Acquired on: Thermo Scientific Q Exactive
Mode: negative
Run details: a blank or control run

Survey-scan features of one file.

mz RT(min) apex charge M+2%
197.046 4.03 1.3e5 - -
359.136 4.03 1.3e5 - -
245.140 4.03 1.3e5 - -
177.092 4.03 1.3e5 - -
363.121 4.03 1.2e5 - -
307.205 4.03 1.2e5 - -
439.175 4.03 1.1e5 - -
287.078 4.03 1.1e5 - -
333.156 4.03 1.1e5 - -
429.214 4.03 1.1e5 - -
253.145 4.04 1.0e6 1 -
145.087 4.04 7.4e5 - -
287.114 4.04 7.1e5 1 -
185.082 4.04 5.7e5 - -
229.072 4.04 5.4e5 - -
301.130 4.04 5.2e5 1 -
285.135 4.04 5.1e5 - -
269.176 4.04 5.0e5 - -
315.145 4.04 5.0e5 - -
299.114 4.04 4.8e5 - -
285.098 4.04 4.3e5 - -
325.106 4.04 4.3e5 - -
163.077 4.04 3.7e5 - -
345.156 4.04 3.5e5 - -
315.182 4.04 3.4e5 - -
271.083 4.04 3.2e5 - -
395.148 4.04 3.0e5 - -
217.072 4.04 2.9e5 - -
287.150 4.04 2.9e5 - -
141.056 4.04 2.9e5 - -
315.109 4.04 2.8e5 - -
289.122 4.04 2.6e5 - -
379.153 4.04 2.6e5 - -
209.155 4.04 2.5e5 - -
327.182 4.04 2.4e5 - -
301.093 4.04 2.4e5 - -
155.071 4.04 2.4e5 - -
203.056 4.04 2.3e5 - -
301.166 4.04 2.3e5 - -
225.077 4.04 2.2e5 - -
311.114 4.04 2.1e5 - -
341.125 4.04 2.1e5 - -
329.197 4.04 2.0e5 - -
349.179 4.04 1.8e5 - -
325.130 4.04 1.8e5 - -
371.208 4.04 1.8e5 - -
167.071 4.04 1.7e5 - -
387.203 4.04 1.7e5 - -
313.094 4.04 1.7e5 - -
349.142 4.04 1.7e5 - -
309.075 4.04 1.7e5 - -
301.202 4.04 1.6e5 - -
355.140 4.04 1.6e5 - -
177.056 4.04 1.5e5 - -
265.049 4.04 1.5e5 - -
399.203 4.04 1.5e5 - -
155.108 4.04 1.4e5 - -
319.168 4.04 1.4e5 - -
305.080 4.04 1.4e5 - -
281.176 4.04 1.4e5 - -
303.145 4.04 1.3e5 - -
369.156 4.04 1.3e5 - -
279.064 4.04 1.3e5 - -
407.148 4.04 1.2e5 - -
267.101 4.04 1.2e5 - -
357.120 4.04 1.2e5 - -
345.120 4.04 1.2e5 - -
355.249 4.04 1.2e5 - -
353.101 4.04 1.2e5 - -
335.236 4.04 1.2e5 - -
401.219 4.04 1.1e5 - -
399.167 4.04 1.1e5 - -
383.244 4.04 1.1e5 - -
413.182 4.04 1.1e5 - -
271.119 4.05 9.5e5 1 -
265.075 4.05 8.5e5 - -
227.093 4.05 7.0e5 1 -
187.061 4.05 6.8e5 - -
241.108 4.05 5.6e5 - -
113.061 4.05 5.5e5 - -
271.228 4.05 5.5e5 - -
269.103 4.05 5.4e5 - -
299.150 4.05 5.2e5 1 -
335.163 4.05 5.1e5 1 30
283.192 4.05 4.8e5 - -
193.051 4.05 4.5e5 - -
359.172 4.05 4.5e5 - -
239.129 4.05 4.2e5 - -
283.119 4.05 4.2e5 - -
285.171 4.05 4.0e5 - -
329.161 4.05 3.9e5 - -
297.135 4.05 3.8e5 - -
327.146 4.05 3.6e5 - -
313.202 4.05 3.5e5 - -
249.127 4.05 3.3e5 - -
287.187 4.05 3.1e5 - -
331.140 4.05 3.0e5 - -
341.197 4.05 3.0e5 - -
275.150 4.05 3.0e5 - -
269.140 4.05 2.9e5 - -
